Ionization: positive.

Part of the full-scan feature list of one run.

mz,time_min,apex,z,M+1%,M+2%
114.022,12.10,8.1e0,-,-,-
141.965,12.11,5.5e1,-,-,-
241.889,12.11,2.2e1,-,-,-
141.001,12.12,2.8e1,-,-,-
143.963,12.13,3.8e1,-,-,-
112.961,12.13,1.0e1,-,-,-
223.995,12.13,1.1e1,-,-,-
112.517,12.14,2.9e1,-,-,-
142.990,12.14,1.2e1,-,-,-
371.277,12.15,2.3e1,-,-,-
128.953,12.15,2.1e1,-,-,-
114.972,12.15,9.1e0,-,-,-
511.387,12.16,9.1e0,-,-,-
522.364,12.17,3.0e1,-,-,-
137.975,12.17,1.6e1,-,-,-
158.011,12.17,1.1e1,-,-,-
423.341,12.18,1.4e1,-,-,-
101.075,12.18,1.1e1,-,-,-
327.259,12.18,1.1e1,-,-,-
350.336,12.18,1.1e1,-,-,-
101.012,12.18,8.1e0,-,-,-
182.976,12.19,3.0e1,-,-,-
110.022,12.19,3.5e1,-,-,-
424.377,12.19,2.8e1,-,-,-
112.521,12.20,2.5e1,-,-,-
371.290,12.20,1.8e1,-,-,-
349.302,12.20,1.6e1,-,-,-
159.972,12.20,1.4e1,-,-,-
114.016,12.20,8.5e0,-,-,-
445.328,12.21,2.3e1,-,-,-
542.425,12.21,9.1e0,-,-,-
490.277,12.21,8.1e0,-,-,-
401.297,12.22,4.1e1,-,-,-
184.993,12.22,3.7e1,-,-,-
357.267,12.23,3.9e1,-,-,-
110.021,12.24,4.2e1,-,-,-
313.249,12.24,2.4e1,-,-,-
401.304,12.24,4.8e1,-,-,-
484.392,12.24,3.5e1,-,-,-
113.968,12.25,4.5e1,-,-,-
357.276,12.25,4.5e1,-,-,-
165.992,12.25,1.8e1,-,-,-
322.306,12.25,1.4e1,-,-,-
380.343,12.26,5.8e1,-,-,-
440.372,12.26,3.2e1,-,-,-
410.354,12.26,3.1e1,-,-,-
130.968,12.26,1.7e1,-,-,-
137.966,12.26,1.3e1,-,-,-
158.966,12.27,5.4e1,-,-,-
424.367,12.27,3.6e1,-,-,-
182.974,12.27,3.4e1,-,-,-
143.964,12.28,3.9e1,-,-,-
445.323,12.28,2.5e1,-,-,-
223.990,12.28,1.1e1,-,-,-
142.996,12.28,1.0e1,-,-,-
100.017,12.29,1.4e1,-,-,-
186.972,12.30,3.8e1,-,-,-
125.970,12.30,1.1e1,-,-,-
101.512,12.30,9.8e0,-,-,-
112.965,12.31,1.2e1,-,-,-
497.356,12.32,2.7e1,-,-,-
459.348,12.32,1.2e1,-,-,-
113.018,12.33,2.7e1,-,-,-
498.403,12.35,1.6e1,-,-,-
336.318,12.35,1.4e1,-,-,-
366.390,12.35,2.3e1,-,-,-
117.963,12.37,1.3e1,-,-,-
138.977,12.37,1.3e1,-,-,-
139.022,12.37,1.1e1,-,-,-
258.903,12.37,1.0e1,-,-,-
371.292,12.38,1.5e1,-,-,-
142.998,12.39,1.6e1,-,-,-
158.002,12.39,1.3e1,-,-,-
101.506,12.39,8.1e0,-,-,-
139.992,12.40,6.1e1,-,-,-
115.968,12.40,3.6e1,-,-,-
396.347,12.40,8.1e0,-,-,-
141.964,12.41,6.2e1,-,-,-
184.994,12.41,3.9e1,-,-,-
128.958,12.41,2.1e1,-,-,-
335.269,12.42,1.4e1,-,-,-
522.365,12.45,4.0e1,-,-,-
512.435,12.45,2.0e1,-,-,-
223.994,12.45,1.6e1,-,-,-
100.964,12.45,9.1e0,-,-,-
128.953,12.46,2.2e1,-,-,-
143.964,12.46,3.8e1,-,-,-
165.989,12.46,1.5e1,-,-,-
349.305,12.46,8.1e0,-,-,-
158.004,12.47,1.3e1,-,-,-
556.440,12.47,8.1e0,-,-,-
112.520,12.48,3.0e1,-,-,-
154.968,12.48,1.4e1,-,-,-
579.310,12.49,8.1e0,-,-,-
145.960,12.50,2.3e1,-,-,-
110.974,12.50,9.6e0,-,-,-
394.364,12.52,8.1e0,-,-,-
149.027,12.53,1.7e1,-,-,-
284.921,12.53,1.2e1,-,-,-
556.455,12.54,1.3e1,-,-,-
101.077,12.54,1.0e1,-,-,-
142.996,12.55,1.3e1,-,-,-
149.021,12.56,1.5e1,-,-,-
112.961,12.56,1.2e1,-,-,-
140.996,12.57,3.3e1,-,-,-
366.379,12.57,2.2e1,-,-,-
512.425,12.57,1.8e1,-,-,-
165.997,12.58,1.4e1,-,-,-
184.989,12.60,4.2e1,-,-,-
110.021,12.60,3.7e1,-,-,-
113.019,12.60,2.8e1,-,-,-
241.889,12.60,2.5e1,-,-,-
145.959,12.60,2.3e1,-,-,-
112.521,12.61,2.3e1,-,-,-
159.968,12.61,9.1e0,-,-,-
143.961,12.63,3.9e1,-,-,-
141.961,12.65,5.8e1,-,-,-
149.020,12.65,1.8e1,-,-,-
142.999,12.65,8.1e0,-,-,-
101.510,12.66,1.3e1,-,-,-
144.980,12.66,1.2e1,-,-,-
429.336,12.68,2.2e1,-,-,-
111.981,12.68,9.7e0,-,-,-
130.969,12.71,1.3e1,-,-,-
102.098,12.71,1.0e1,-,-,-
142.994,12.72,1.5e1,-,-,-
125.972,12.72,8.2e0,-,-,-
101.072,12.73,1.7e1,-,-,-
313.917,12.74,1.1e1,-,-,-
178.998,12.74,9.1e0,-,-,-
429.326,12.75,2.6e1,-,-,-
245.887,12.75,1.4e1,-,-,-
451.391,12.75,1.0e1,-,-,-
101.011,12.75,8.1e0,-,-,-
243.889,12.76,2.1e1,-,-,-
385.299,12.76,1.8e1,-,-,-
101.081,12.76,1.3e1,-,-,-
144.991,12.76,1.3e1,-,-,-
158.965,12.77,3.9e1,-,-,-
100.014,12.77,1.8e1,-,-,-
363.322,12.77,1.6e1,-,-,-
468.402,12.79,2.3e1,-,-,-
117.961,12.79,1.6e1,-,-,-
130.968,12.79,1.4e1,-,-,-
114.018,12.79,1.3e1,-,-,-
112.966,12.79,8.1e0,-,-,-
125.964,12.81,8.1e0,-,-,-
473.348,12.82,1.9e1,-,-,-
143.962,12.83,4.3e1,-,-,-
407.346,12.83,1.6e1,-,-,-
144.983,12.84,1.2e1,-,-,-
241.891,12.85,2.5e1,-,-,-
130.968,12.85,1.4e1,-,-,-
364.334,12.85,1.2e1,-,-,-
284.924,12.85,9.1e0,-,-,-
101.012,12.87,1.4e1,-,-,-
100.965,12.87,1.1e1,-,-,-
115.970,12.88,3.0e1,-,-,-
101.074,12.88,1.8e1,-,-,-
531.275,12.88,8.1e0,-,-,-
158.966,12.90,3.4e1,-,-,-
154.971,12.91,1.7e1,-,-,-
394.355,12.91,1.3e1,-,-,-
408.367,12.92,1.5e1,-,-,-
112.520,12.93,3.4e1,-,-,-
340.359,12.93,3.4e1,-,-,-
102.094,12.93,1.0e1,-,-,-
125.969,12.95,1.1e1,-,-,-
141.963,12.96,4.1e1,-,-,-
100.014,12.96,2.0e1,-,-,-
140.997,12.96,3.5e1,-,-,-
101.071,12.96,1.3e1,-,-,-
429.331,12.97,2.1e1,-,-,-
158.002,12.97,1.1e1,-,-,-
340.366,12.98,4.5e1,1,29,-
111.983,12.98,1.2e1,-,-,-
512.410,12.98,9.1e0,-,-,-
154.973,12.99,1.8e1,-,-,-
158.966,13.01,3.6e1,-,-,-
140.960,13.01,1.3e1,-,-,-
153.959,13.01,8.1e0,-,-,-
130.972,13.02,1.2e1,-,-,-
394.357,13.02,1.0e1,-,-,-
380.341,13.02,1.0e1,-,-,-
452.401,13.03,1.0e1,-,-,-
144.987,13.03,9.2e0,-,-,-
128.953,13.06,1.1e1,-,-,-
145.960,13.07,2.1e1,-,-,-
102.132,13.08,8.1e0,-,-,-
424.379,13.09,1.2e1,-,-,-
186.981,13.10,3.5e1,-,-,-
634.480,13.10,8.1e0,-,-,-
141.001,13.11,2.9e1,-,-,-
149.029,13.12,8.1e0,-,-,-
100.015,13.13,1.7e1,-,-,-
137.968,13.13,1.5e1,-,-,-
570.476,13.13,1.2e1,-,-,-
101.010,13.13,1.0e1,-,-,-
182.972,13.14,3.3e1,-,-,-
117.966,13.14,1.3e1,-,-,-
